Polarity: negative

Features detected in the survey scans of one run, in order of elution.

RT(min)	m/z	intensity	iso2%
1.68	154.964	2.2e1	-
1.68	556.023	2.0e1	-
1.68	429.815	1.5e1	-
1.68	169.917	1.0e1	-
1.72	305.787	1.5e1	-
1.72	306.783	1.1e1	-
1.73	173.007	7.8e0	-
1.77	667.054	2.4e1	-
1.77	148.902	1.1e1	-
1.79	143.899	1.5e1	-
1.80	137.010	1.3e1	-
1.82	304.790	1.6e1	-
1.85	541.041	1.4e1	-
1.87	625.002	2.8e1	-
1.87	794.941	2.6e1	-
1.89	111.009	2.1e1	-
1.89	306.788	1.7e1	-
1.89	761.998	1.2e1	-
1.90	448.043	1.8e1	-
1.90	140.900	1.4e1	-
1.90	143.902	1.0e1	-
1.92	144.897	1.9e1	-
1.92	621.973	1.0e1	-
1.94	647.874	8.8e0	-
1.96	652.885	1.7e1	-
1.96	246.855	7.4e0	-
1.97	662.974	1.2e1	-
1.97	192.030	1.2e1	-
2.06	667.059	2.7e1	-
2.06	142.896	1.4e1	-
2.07	190.886	1.1e1	-
2.09	238.866	1.1e1	-
2.11	404.953	6.2e0	-
2.13	777.243	2.6e1	-
2.13	1050.818	4.7e0	-
2.14	146.900	2.6e1	-
2.14	477.029	2.2e1	-
2.14	242.862	1.5e1	-
2.14	540.072	7.1e0	-
2.16	688.150	2.4e1	-
